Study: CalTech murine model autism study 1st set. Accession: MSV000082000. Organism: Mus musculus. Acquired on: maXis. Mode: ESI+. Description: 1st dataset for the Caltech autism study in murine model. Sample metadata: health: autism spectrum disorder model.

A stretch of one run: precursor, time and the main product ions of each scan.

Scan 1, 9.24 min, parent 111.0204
high (above 40% of base peak)	88.006; 106.014; 87.005; 97.009
mid (10-40%)	96.009; 100.011; 109.018; 88.998

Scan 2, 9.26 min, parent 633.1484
high (above 40% of base peak)	633.148
mid (10-40%)	373.103
low (below 10%)	571.374; 225.051; 224.070; 301.061; 175.992; 241.131; 300.058; 109.103

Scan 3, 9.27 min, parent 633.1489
high (above 40% of base peak)	633.150
low (below 10%)	630.451; 371.102; 299.082; 225.041; 571.402; 226.036; 264.268; 358.070; 374.093

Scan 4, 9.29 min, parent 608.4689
high (above 40% of base peak)	608.463; 184.071
mid (10-40%)	104.109
low (below 10%)	590.455; 591.471; 425.404; 106.053; 185.077; 579.049; 371.105

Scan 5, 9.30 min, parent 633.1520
high (above 40% of base peak)	633.152
mid (10-40%)	631.443; 630.450; 225.039
low (below 10%)	372.102; 266.024; 373.103; 137.052; 615.457; 300.054

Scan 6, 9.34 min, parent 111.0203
high (above 40% of base peak)	97.010; 106.013; 100.014
mid (10-40%)	109.020; 88.005; 87.002; 99.011; 96.007
low (below 10%)	87.985

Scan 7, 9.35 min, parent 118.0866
high (above 40% of base peak)	118.086
low (below 10%)	108.961

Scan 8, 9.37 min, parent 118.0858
high (above 40% of base peak)	118.087
low (below 10%)	106.966

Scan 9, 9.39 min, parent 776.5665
high (above 40% of base peak)	184.073
mid (10-40%)	776.556; 385.270; 721.482; 774.552; 146.979
low (below 10%)	392.293; 635.537; 603.535; 597.487

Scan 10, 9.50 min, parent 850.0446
high (above 40% of base peak)	808.003; 184.076
mid (10-40%)	675.980; 305.976; 245.936; 273.199; 684.641; 608.880; 577.521; 788.629

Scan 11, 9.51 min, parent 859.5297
high (above 40% of base peak)	599.503; 184.074; 600.508; 859.533
mid (10-40%)	283.020; 601.517; 603.531; 597.492; 208.000; 313.272

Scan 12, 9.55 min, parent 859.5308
high (above 40% of base peak)	599.498; 184.074
mid (10-40%)	601.517; 600.509; 283.020; 603.537; 859.526; 207.996; 597.485; 602.513

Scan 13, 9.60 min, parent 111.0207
high (above 40% of base peak)	97.009; 106.015
mid (10-40%)	98.006; 100.015; 96.010; 109.021; 96.080; 89.005
low (below 10%)	87.003; 111.021

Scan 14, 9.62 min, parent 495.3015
high (above 40% of base peak)	495.300
low (below 10%)	184.072; 211.120; 153.001; 226.956; 87.047; 135.076; 353.178; 225.145; 380.211

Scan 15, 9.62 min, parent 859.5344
high (above 40% of base peak)	599.505; 603.532; 600.511
mid (10-40%)	601.514; 184.072; 859.539; 283.022; 313.276; 207.997; 651.538

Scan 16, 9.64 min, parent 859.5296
high (above 40% of base peak)	599.505; 859.529; 601.514
mid (10-40%)	207.997; 184.071; 600.504; 283.017; 603.536; 598.488; 604.546

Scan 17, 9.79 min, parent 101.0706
high (above 40% of base peak)	101.071
low (below 10%)	97.029

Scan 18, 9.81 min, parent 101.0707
high (above 40% of base peak)	101.071
low (below 10%)	89.503

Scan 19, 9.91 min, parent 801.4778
high (above 40% of base peak)	801.473; 184.073
mid (10-40%)	405.223; 419.240; 798.521
low (below 10%)	199.132; 181.120; 603.354; 747.488; 797.585

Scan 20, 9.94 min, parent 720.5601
high (above 40% of base peak)	184.073
mid (10-40%)	720.557
low (below 10%)	578.524; 577.523; 125.001; 718.570; 185.078

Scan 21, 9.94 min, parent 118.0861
high (above 40% of base peak)	118.086
mid (10-40%)	116.973
low (below 10%)	117.952; 117.971

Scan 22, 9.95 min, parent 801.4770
high (above 40% of base peak)	184.071; 801.476
mid (10-40%)	146.983; 185.074; 798.595; 419.255; 623.503
low (below 10%)	181.124; 797.620; 798.516

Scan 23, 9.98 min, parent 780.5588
high (above 40% of base peak)	184.073
mid (10-40%)	780.558
low (below 10%)	185.077; 125.001; 778.578; 146.982; 637.554; 597.486

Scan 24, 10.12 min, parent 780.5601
high (above 40% of base peak)	184.073
mid (10-40%)	780.553
low (below 10%)	778.566; 637.553; 124.998; 146.981; 185.075; 361.274; 597.482

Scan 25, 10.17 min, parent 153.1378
high (above 40% of base peak)	153.140
mid (10-40%)	136.082

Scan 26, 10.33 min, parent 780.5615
high (above 40% of base peak)	184.073
mid (10-40%)	780.562
low (below 10%)	778.559; 185.076; 125.000; 637.559; 146.982; 721.475; 597.481; 361.270

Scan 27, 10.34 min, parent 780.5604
high (above 40% of base peak)	184.073
mid (10-40%)	780.555
low (below 10%)	778.573; 146.982; 361.276; 185.076; 637.556

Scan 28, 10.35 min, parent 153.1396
high (above 40% of base peak)	153.139
mid (10-40%)	112.000
low (below 10%)	110.069; 132.992; 96.077

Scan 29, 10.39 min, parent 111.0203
high (above 40% of base peak)	97.010; 106.014; 98.006; 96.011; 100.017
mid (10-40%)	88.005; 109.019; 111.019; 89.002; 87.008

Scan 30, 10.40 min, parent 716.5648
high (above 40% of base peak)	184.073; 264.268
mid (10-40%)	698.558; 518.498; 265.272; 536.504; 282.279; 699.564
low (below 10%)	252.269; 124.999

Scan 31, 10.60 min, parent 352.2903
high (above 40% of base peak)	184.073; 264.268
mid (10-40%)	343.286; 125.000; 265.274
low (below 10%)	256.263; 343.236; 166.065; 209.157; 257.264

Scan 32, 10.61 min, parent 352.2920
high (above 40% of base peak)	184.073; 264.267
mid (10-40%)	343.790; 343.285
low (below 10%)	266.276; 350.281; 198.230; 124.997; 265.274; 344.271

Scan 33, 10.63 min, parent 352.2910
high (above 40% of base peak)	184.072; 264.268
mid (10-40%)	343.286; 265.271
low (below 10%)	343.788; 185.074; 239.240; 344.285; 266.282

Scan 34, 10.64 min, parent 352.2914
high (above 40% of base peak)	184.073; 264.269
mid (10-40%)	343.288; 343.788; 265.272
low (below 10%)	344.288; 239.237; 322.263; 350.309; 315.265

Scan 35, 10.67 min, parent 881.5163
high (above 40% of base peak)	283.019; 881.513
mid (10-40%)	625.515; 184.074; 599.505; 305.983; 627.535; 879.516; 622.492; 621.494

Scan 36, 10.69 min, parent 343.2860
high (above 40% of base peak)	184.073; 264.267
mid (10-40%)	343.288
low (below 10%)	122.112; 224.167; 265.270; 341.237; 189.131; 256.267; 240.252

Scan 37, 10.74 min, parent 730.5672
high (above 40% of base peak)	184.073
mid (10-40%)	339.288; 728.554
low (below 10%)	185.075; 340.291; 124.999; 727.551; 589.554; 392.290; 587.544

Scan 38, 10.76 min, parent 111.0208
high (above 40% of base peak)	97.010; 106.014; 109.018; 88.006; 96.010; 101.013
mid (10-40%)	79.999; 98.866; 111.021

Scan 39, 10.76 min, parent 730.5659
high (above 40% of base peak)	184.073
mid (10-40%)	339.290
low (below 10%)	728.560; 185.078; 392.289; 667.488; 340.291; 125.000

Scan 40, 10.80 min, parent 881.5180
high (above 40% of base peak)	283.017; 881.518
mid (10-40%)	305.980; 625.507; 627.529; 621.481; 879.490
low (below 10%)	623.493; 599.483; 624.504

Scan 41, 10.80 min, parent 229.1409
high (above 40% of base peak)	211.131; 120.068; 141.000; 184.892; 144.076

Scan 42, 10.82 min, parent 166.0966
high (above 40% of base peak)	166.099
mid (10-40%)	124.084; 84.054
low (below 10%)	106.906

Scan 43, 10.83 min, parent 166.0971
high (above 40% of base peak)	166.099; 124.089
mid (10-40%)	148.085; 133.974

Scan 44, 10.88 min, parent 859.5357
high (above 40% of base peak)	599.501
mid (10-40%)	856.595; 600.511; 184.073; 857.515; 601.508; 283.018; 859.530; 313.275; 674.523

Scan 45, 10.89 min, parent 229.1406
high (above 40% of base peak)	229.140
low (below 10%)	143.035; 145.957; 183.037; 107.060; 119.976; 143.989; 211.121

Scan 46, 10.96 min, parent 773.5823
high (above 40% of base peak)	184.073
mid (10-40%)	629.552; 630.555; 773.587; 770.564
low (below 10%)	631.559; 185.075; 771.564; 769.549

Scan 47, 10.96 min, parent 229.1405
high (above 40% of base peak)	229.139
mid (10-40%)	119.980; 184.864; 186.104; 145.951
low (below 10%)	118.971; 132.069; 190.900; 111.117; 142.990

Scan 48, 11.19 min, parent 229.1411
high (above 40% of base peak)	229.142
mid (10-40%)	133.962; 190.966; 163.965; 120.977
low (below 10%)	186.065; 107.059; 189.104; 119.875; 186.975

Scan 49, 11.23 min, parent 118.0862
high (above 40% of base peak)	118.086
low (below 10%)	107.016

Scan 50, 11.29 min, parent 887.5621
high (above 40% of base peak)	627.534; 625.520
mid (10-40%)	184.071; 628.534; 341.306; 629.554; 626.521; 283.019; 885.546; 269.228

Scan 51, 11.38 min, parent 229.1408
high (above 40% of base peak)	229.140
mid (10-40%)	119.972; 150.067
low (below 10%)	202.083; 160.103; 159.963; 212.136; 193.187; 153.044

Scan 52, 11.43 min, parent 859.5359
high (above 40% of base peak)	599.504; 283.018; 857.511; 184.072
mid (10-40%)	859.529; 600.510; 208.000; 856.571; 601.520; 575.501

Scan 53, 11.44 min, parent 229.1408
high (above 40% of base peak)	229.139
low (below 10%)	170.060; 151.115; 129.933; 145.954; 147.091; 186.978; 181.972; 213.115; 148.087

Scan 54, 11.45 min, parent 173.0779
high (above 40% of base peak)	173.077
mid (10-40%)	130.063
low (below 10%)	137.039; 122.101

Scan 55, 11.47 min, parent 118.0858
high (above 40% of base peak)	118.086
low (below 10%)	94.942

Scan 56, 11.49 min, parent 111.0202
high (above 40% of base peak)	97.010; 88.003
mid (10-40%)	106.015; 98.010; 100.010; 89.002; 103.930; 107.016
low (below 10%)	94.026

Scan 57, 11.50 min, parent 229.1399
high (above 40% of base peak)	229.142
low (below 10%)	181.978; 131.056; 176.087; 90.977; 118.983; 177.999; 181.947; 137.983; 164.969

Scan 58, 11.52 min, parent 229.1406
high (above 40% of base peak)	229.140
low (below 10%)	107.060; 130.087; 184.890; 174.088; 148.086; 211.110; 149.073; 104.884; 175.961

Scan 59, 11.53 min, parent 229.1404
high (above 40% of base peak)	229.140
low (below 10%)	163.966; 189.125; 189.147; 211.120; 142.993; 187.978; 158.087; 165.960; 181.976

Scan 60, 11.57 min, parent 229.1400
high (above 40% of base peak)	229.141
mid (10-40%)	163.965
low (below 10%)	102.967; 171.065; 121.078; 149.068

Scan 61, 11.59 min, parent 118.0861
high (above 40% of base peak)	118.084
low (below 10%)	103.952; 94.949

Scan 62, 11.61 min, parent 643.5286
high (above 40% of base peak)	643.526
low (below 10%)	264.271; 640.645; 640.435; 359.248; 300.292; 233.112; 453.067; 271.076; 554.410

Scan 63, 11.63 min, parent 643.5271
high (above 40% of base peak)	643.526
low (below 10%)	641.432; 640.046; 267.074; 455.204; 407.317; 282.109; 132.107; 171.013; 261.041

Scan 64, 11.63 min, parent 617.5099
high (above 40% of base peak)	617.510
low (below 10%)	456.315; 407.949; 168.075; 615.480; 571.482; 614.521; 485.242; 614.494; 615.587

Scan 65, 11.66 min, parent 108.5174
high (above 40% of base peak)	87.008; 98.949

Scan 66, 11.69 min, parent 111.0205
high (above 40% of base peak)	97.010
mid (10-40%)	106.016; 109.016; 88.006; 92.050
low (below 10%)	98.009

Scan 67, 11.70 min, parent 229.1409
high (above 40% of base peak)	229.139
low (below 10%)	186.977; 163.967; 211.126; 119.981; 184.887; 181.976; 201.114; 145.963; 171.084

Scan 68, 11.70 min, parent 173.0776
high (above 40% of base peak)	173.078
mid (10-40%)	130.056
low (below 10%)	131.079; 150.923

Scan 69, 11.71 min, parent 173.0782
high (above 40% of base peak)	173.078
mid (10-40%)	130.061
low (below 10%)	86.036; 81.032; 151.932; 145.087

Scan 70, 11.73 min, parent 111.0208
high (above 40% of base peak)	97.011; 106.013; 109.018
mid (10-40%)	88.007; 87.005; 98.006; 97.044
low (below 10%)	96.909

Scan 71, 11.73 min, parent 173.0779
high (above 40% of base peak)	173.079
mid (10-40%)	130.063
low (below 10%)	158.065; 170.072; 133.079; 131.053

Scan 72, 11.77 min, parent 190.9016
high (above 40% of base peak)	125.070; 84.047; 172.128; 149.070; 87.977; 177.080
mid (10-40%)	173.105; 133.065

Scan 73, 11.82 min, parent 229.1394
high (above 40% of base peak)	229.139
mid (10-40%)	181.973
low (below 10%)	75.103; 119.974; 149.070; 189.110; 163.971; 186.979; 184.886; 157.082

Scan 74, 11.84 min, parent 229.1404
high (above 40% of base peak)	229.141
low (below 10%)	181.977; 119.978; 163.962; 186.985; 82.026; 188.123; 167.064; 148.083; 145.952

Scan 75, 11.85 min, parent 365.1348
high (above 40% of base peak)	365.135
mid (10-40%)	184.076; 237.077; 245.026; 260.776; 321.173; 167.032
low (below 10%)	230.984; 179.067; 184.883

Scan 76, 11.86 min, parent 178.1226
high (above 40% of base peak)	178.124
low (below 10%)	160.058; 91.051; 134.061; 122.059; 138.107

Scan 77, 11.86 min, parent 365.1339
high (above 40% of base peak)	365.135
mid (10-40%)	363.183; 261.153; 147.033; 326.233
low (below 10%)	317.062; 298.875; 363.158; 243.102; 191.105

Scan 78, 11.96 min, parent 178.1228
high (above 40% of base peak)	178.124
mid (10-40%)	159.078
low (below 10%)	147.088; 133.080

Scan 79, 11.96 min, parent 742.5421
high (above 40% of base peak)	601.521; 184.073; 742.542; 599.506
mid (10-40%)	603.530; 602.523; 605.550; 740.518; 604.535; 703.470

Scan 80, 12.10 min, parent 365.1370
high (above 40% of base peak)	365.132
mid (10-40%)	90.976; 330.837; 151.001
low (below 10%)	349.256; 240.095; 363.209; 235.093; 243.063; 306.151

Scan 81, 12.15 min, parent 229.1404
high (above 40% of base peak)	229.142
mid (10-40%)	119.973
low (below 10%)	142.991; 186.980; 127.967; 119.953; 214.132; 142.014; 136.086; 212.135

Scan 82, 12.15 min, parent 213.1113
high (above 40% of base peak)	213.114
mid (10-40%)	133.975; 130.082
low (below 10%)	154.063; 194.117; 111.058

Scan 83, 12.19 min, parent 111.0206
high (above 40% of base peak)	106.015; 97.013; 88.006; 109.022; 87.899
mid (10-40%)	100.013; 101.000

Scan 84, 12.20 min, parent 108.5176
high (above 40% of base peak)	88.940; 80.939

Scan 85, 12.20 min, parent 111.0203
high (above 40% of base peak)	106.015; 88.006; 79.000; 97.008
mid (10-40%)	109.019; 87.004; 100.014; 98.007; 100.118; 101.011

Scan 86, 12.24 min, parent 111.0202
high (above 40% of base peak)	97.010; 109.018; 106.015; 100.014
mid (10-40%)	88.004; 108.994; 109.128; 96.987; 100.950
low (below 10%)	83.058

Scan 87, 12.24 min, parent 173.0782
high (above 40% of base peak)	173.078
mid (10-40%)	130.062
low (below 10%)	146.088; 135.059; 135.105

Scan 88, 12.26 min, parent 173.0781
high (above 40% of base peak)	173.080
mid (10-40%)	171.108
low (below 10%)	131.083; 130.058; 151.934

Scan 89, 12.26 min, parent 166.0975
high (above 40% of base peak)	166.099
mid (10-40%)	124.090; 148.088; 126.117
low (below 10%)	82.049; 110.032; 138.089; 125.090; 147.090; 150.098

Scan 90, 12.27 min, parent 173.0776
high (above 40% of base peak)	173.081; 130.062
mid (10-40%)	156.085; 131.077
low (below 10%)	131.063; 158.095

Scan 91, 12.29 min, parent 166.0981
high (above 40% of base peak)	166.097; 124.085
low (below 10%)	148.089; 123.934; 84.050; 125.071; 125.087; 119.956; 126.069; 118.963

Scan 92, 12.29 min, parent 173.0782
high (above 40% of base peak)	173.077
mid (10-40%)	130.060
low (below 10%)	127.952; 132.055; 90.979; 97.102; 154.030; 156.082

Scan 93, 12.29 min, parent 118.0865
high (above 40% of base peak)	118.086
mid (10-40%)	116.970; 117.960
low (below 10%)	116.920

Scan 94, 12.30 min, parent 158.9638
high (above 40% of base peak)	90.976
mid (10-40%)	158.962

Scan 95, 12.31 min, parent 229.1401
high (above 40% of base peak)	229.141
low (below 10%)	119.979; 133.989; 174.070; 168.069; 211.124; 181.974; 186.102; 186.981; 144.987

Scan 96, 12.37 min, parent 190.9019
high (above 40% of base peak)	149.104; 150.123; 90.978; 133.952; 150.104; 173.089; 190.900; 107.060; 173.106; 174.100

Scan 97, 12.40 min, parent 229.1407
high (above 40% of base peak)	229.143
mid (10-40%)	186.978
low (below 10%)	133.093; 145.953; 119.974; 161.004; 183.968; 119.957; 163.961; 188.979

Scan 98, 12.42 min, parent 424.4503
high (above 40% of base peak)	424.450
mid (10-40%)	200.203
low (below 10%)	399.736; 151.150; 422.230; 387.377; 90.974; 264.026; 286.812; 201.201

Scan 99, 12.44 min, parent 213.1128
high (above 40% of base peak)	213.109
mid (10-40%)	195.130; 130.062
low (below 10%)	169.086

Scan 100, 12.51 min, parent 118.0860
high (above 40% of base peak)	118.085
low (below 10%)	114.956
